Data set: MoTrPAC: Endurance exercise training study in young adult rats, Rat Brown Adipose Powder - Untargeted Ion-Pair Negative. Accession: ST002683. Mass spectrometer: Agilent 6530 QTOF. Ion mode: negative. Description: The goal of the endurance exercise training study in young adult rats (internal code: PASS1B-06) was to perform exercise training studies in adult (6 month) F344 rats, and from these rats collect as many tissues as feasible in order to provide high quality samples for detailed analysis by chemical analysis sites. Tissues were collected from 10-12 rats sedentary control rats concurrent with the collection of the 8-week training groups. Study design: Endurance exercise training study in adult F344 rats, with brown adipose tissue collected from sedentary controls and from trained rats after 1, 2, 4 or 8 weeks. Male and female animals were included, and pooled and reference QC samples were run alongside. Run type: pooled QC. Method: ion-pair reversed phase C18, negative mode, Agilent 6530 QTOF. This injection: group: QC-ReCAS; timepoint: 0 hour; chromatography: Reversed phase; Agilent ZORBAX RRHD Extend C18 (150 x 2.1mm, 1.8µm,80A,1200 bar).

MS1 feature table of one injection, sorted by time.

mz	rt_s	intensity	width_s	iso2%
824.528	878	7.0e3	5	24
323.159	878	5.3e3	9	-
1155.155	878	5.1e3	6	-
754.499	878	4.8e3	5	-
1064.427	878	3.8e3	5	-
844.924	878	3.6e3	5	-
227.194	878	3.6e3	5	-
578.361	878	3.5e3	9	-
752.473	878	3.5e3	5	-
374.153	878	3.4e3	8	-
527.311	878	3.3e3	7	-
753.478	878	2.7e3	6	-
810.572	878	2.7e3	16	-
554.438	878	2.5e3	4	-
1047.993	878	2.3e3	5	-
518.254	878	2.2e3	5	-
609.312	878	2.2e3	10	-
907.991	878	2.2e3	22	-
716.267	878	2.1e3	12	-
1122.003	878	2.0e3	8	-
607.358	878	1.8e3	6	-
816.260	879	6.8e3	6	-
731.285	879	6.3e3	6	16
494.279	879	4.3e3	23	-
730.597	879	2.9e3	11	34
902.233	879	2.8e3	5	-
478.135	879	2.5e3	5	-
293.170	879	2.0e3	6	-
1150.403	879	1.8e3	4	-
572.302	880	2.3e3	5	-
411.081	880	2.0e3	6	-
996.003	880	1.9e3	11	-
551.301	880	1.7e3	24	-
647.309	881	4.6e3	8	-
625.329	881	3.7e3	7	-
685.413	881	3.7e3	5	-
979.458	881	3.4e3	8	-
565.316	881	2.6e3	11	-
676.141	881	1.9e3	4	-
603.293	882	6.5e3	4	-
284.141	882	2.3e3	4	-
568.086	883	2.7e3	10	-
1082.014	883	1.8e3	9	-
607.371	883	1.8e3	4	-
1075.967	884	5.9e3	6	-
299.256	885	3.4e3	9	-
526.316	885	2.9e3	8	-
1130.018	885	2.0e3	10	-
1198.026	885	2.0e3	12	-
1123.003	885	1.9e3	9	-
472.336	885	1.7e3	6	-
395.150	885	1.7e3	19	-
1072.027	885	1.7e3	13	-
522.302	886	5.6e3	6	-
1081.717	886	4.1e3	5	-
489.365	886	3.9e3	8	-
868.062	886	2.7e3	6	-
485.278	886	2.4e3	7	-
467.105	886	2.0e3	13	-
1134.031	886	1.7e3	12	70
911.763	887	5.7e3	6	-
496.312	887	5.6e3	20	-
996.741	887	5.3e3	5	-
298.156	887	4.0e3	23	-
249.186	887	3.8e3	7	-
1166.694	887	3.3e3	5	-
494.330	887	2.9e3	16	-
953.037	887	2.7e3	5	-
894.944	887	2.7e3	5	-
1038.013	887	2.6e3	13	-
570.330	887	2.4e3	10	-
568.268	887	2.2e3	5	-
493.338	887	2.2e3	18	-
637.061	887	1.7e3	16	-
829.294	888	4.6e3	7	-
629.244	888	2.6e3	4	-
558.428	888	2.5e3	5	-
1006.011	888	2.4e3	13	-
914.273	888	2.2e3	11	-
822.610	888	2.1e3	30	-
495.326	888	1.9e3	16	-
402.261	888	1.9e3	9	-
999.252	888	1.8e3	8	-
836.050	890	3.2e3	11	-
531.275	890	3.1e3	5	-
337.184	890	2.7e3	9	-
554.302	890	2.2e3	21	-
744.320	890	2.0e3	13	-
921.030	890	1.9e3	13	-
407.188	891	7.1e3	12	-
758.336	891	7.0e3	10	22
928.291	891	6.5e3	10	28
826.470	891	5.8e3	4	-
670.234	891	5.7e3	4	-
520.269	891	5.5e3	6	-
323.189	891	4.9e3	7	-
654.305	891	4.3e3	9	-
1098.245	891	4.0e3	10	-
659.344	891	3.4e3	11	-
450.263	891	3.2e3	6	-
